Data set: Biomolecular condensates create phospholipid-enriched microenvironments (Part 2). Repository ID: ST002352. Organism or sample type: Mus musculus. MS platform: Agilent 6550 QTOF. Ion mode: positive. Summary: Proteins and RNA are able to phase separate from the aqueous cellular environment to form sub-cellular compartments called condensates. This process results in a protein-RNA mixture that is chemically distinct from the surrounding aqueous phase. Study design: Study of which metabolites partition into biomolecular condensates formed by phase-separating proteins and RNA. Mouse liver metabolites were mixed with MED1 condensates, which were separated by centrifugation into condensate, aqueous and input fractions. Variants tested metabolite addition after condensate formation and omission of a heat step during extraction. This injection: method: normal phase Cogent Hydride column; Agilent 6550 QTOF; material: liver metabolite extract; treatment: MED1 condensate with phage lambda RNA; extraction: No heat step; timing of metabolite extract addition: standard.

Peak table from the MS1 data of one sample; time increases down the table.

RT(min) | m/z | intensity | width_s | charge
0.68 | 697.3 | 1.3e4 | 15 | -
0.68 | 580.1 | 1.1e4 | 12 | -
0.69 | 272.2 | 2.5e4 | 42 | -
0.69 | 202.1 | 2.2e4 | 18 | -
0.69 | 137.1 | 2.0e4 | 9 | -
0.69 | 173.1 | 2.0e4 | 42 | -
0.69 | 467.4 | 1.4e4 | 23 | -
0.69 | 244.1 | 1.3e4 | 16 | -
0.69 | 441.4 | 1.1e4 | 7 | -
0.69 | 400.1 | 1.1e4 | 17 | -
0.69 | 90.1 | 1.1e4 | 15 | -
0.69 | 583.2 | 1.0e4 | 10 | -
0.69 | 173.1 | 9.8e3 | 37 | -
0.69 | 316.1 | 9.5e3 | 15 | -
0.69 | 331.3 | 8.6e3 | 10 | -
0.69 | 226.2 | 8.1e3 | 9 | -
0.71 | 216.2 | 2.4e4 | 18 | -
0.71 | 298.3 | 2.0e4 | 10 | -
0.71 | 243.1 | 1.7e4 | 23 | -
0.71 | 245.2 | 1.6e4 | 10 | -
0.71 | 269.2 | 1.5e4 | 10 | -
0.71 | 385.1 | 1.2e4 | 18 | -
0.72 | 197.2 | 2.4e4 | 43 | -
0.72 | 228.2 | 1.6e4 | 43 | -
0.72 | 428.4 | 1.5e4 | 9 | -
0.72 | 151.1 | 1.3e4 | 16 | -
0.72 | 141.1 | 1.3e4 | 11 | -
0.72 | 207.1 | 1.2e4 | 22 | -
0.72 | 316.3 | 1.1e4 | 17 | -
0.74 | 328.3 | 3.5e4 | 13 | -
0.74 | 259.2 | 2.7e4 | 43 | -
0.74 | 230.2 | 2.5e4 | 7 | -
0.74 | 371.1 | 2.4e4 | 16 | -
0.74 | 281.2 | 1.9e4 | 17 | -
0.74 | 121.1 | 1.7e4 | 42 | -
0.74 | 426.4 | 1.6e4 | 43 | -
0.74 | 902.2 | 1.5e4 | 15 | -
0.74 | 323.3 | 1.3e4 | 18 | -
0.74 | 334.2 | 1.1e4 | 19 | -
0.74 | 135.1 | 1.0e4 | 14 | -
0.74 | 157.1 | 9.6e3 | 31 | -
0.74 | 254.2 | 8.8e3 | 6 | -
0.76 | 286.2 | 3.4e4 | 18 | -
0.76 | 125.1 | 2.6e4 | 22 | -
0.76 | 203.1 | 1.1e4 | 38 | -
0.76 | 580.1 | 1.1e4 | 14 | -
0.76 | 221.2 | 1.1e4 | 10 | -
0.76 | 234.1 | 1.0e4 | 34 | -
0.76 | 157.1 | 9.8e3 | 15 | -
0.78 | 229.2 | 2.7e4 | 41 | -
0.78 | 418.1 | 2.6e4 | 16 | -
0.78 | 930.2 | 2.1e4 | 17 | 1
0.78 | 265.1 | 9.8e3 | 25 | -
0.78 | 200.2 | 8.4e3 | 9 | -
0.78 | 254.2 | 8.0e3 | 7 | -
0.79 | 273.2 | 3.4e4 | 42 | -
0.79 | 189.1 | 2.9e4 | 16 | -
0.79 | 145.1 | 2.9e4 | 42 | -
0.79 | 245.2 | 1.7e4 | 33 | -
0.79 | 332.1 | 1.7e4 | 21 | -
0.79 | 286.2 | 1.6e4 | 18 | -
0.79 | 101.1 | 1.1e4 | 25 | -
0.79 | 143.1 | 1.1e4 | 21 | -
0.81 | 332.2 | 3.3e4 | 9 | 1
0.81 | 185.1 | 2.7e4 | 42 | -
0.81 | 270.2 | 2.7e4 | 17 | -
0.81 | 86.1 | 2.6e4 | 42 | -
0.81 | 399.3 | 2.2e4 | 13 | -
0.81 | 200.1 | 2.2e4 | 42 | -
0.81 | 279.2 | 2.0e4 | 42 | -
0.81 | 183.1 | 1.7e4 | 43 | -
0.81 | 215.2 | 1.7e4 | 43 | -
0.81 | 187.1 | 1.5e4 | 40 | -
0.81 | 168.1 | 1.2e4 | 20 | -
0.81 | 647.4 | 1.2e4 | 21 | -
0.82 | 255.2 | 2.0e4 | 18 | -
0.82 | 207.1 | 1.3e4 | 35 | -
0.82 | 309.2 | 1.2e4 | 40 | -
0.82 | 441.3 | 1.2e4 | 11 | -
0.82 | 368.3 | 1.0e4 | 14 | -
0.82 | 167.1 | 9.8e3 | 8 | -
0.82 | 284.3 | 9.6e3 | 12 | -
0.84 | 169.1 | 1.4e4 | 43 | -
0.84 | 385.3 | 1.4e4 | 17 | -
0.84 | 376.3 | 1.3e4 | 21 | -
0.84 | 135.1 | 1.1e4 | 5 | -
0.84 | 387.3 | 9.3e3 | 9 | -
0.86 | 335.0 | 3.2e4 | 12 | -
0.86 | 316.2 | 3.2e4 | 19 | -
0.86 | 343.2 | 2.0e4 | 29 | -
0.86 | 444.4 | 1.8e4 | 23 | -
0.86 | 756.3 | 1.3e4 | 5 | -
0.86 | 386.3 | 1.2e4 | 29 | -
0.87 | 247.1 | 2.3e4 | 34 | -
0.87 | 454.4 | 1.3e4 | 4 | -
0.87 | 485.3 | 1.3e4 | 6 | -
0.89 | 674.3 | 2.1e4 | 9 | -
0.89 | 428.4 | 1.8e4 | 6 | -
0.89 | 544.3 | 1.6e4 | 9 | -
0.89 | 675.2 | 1.5e4 | 6 | -
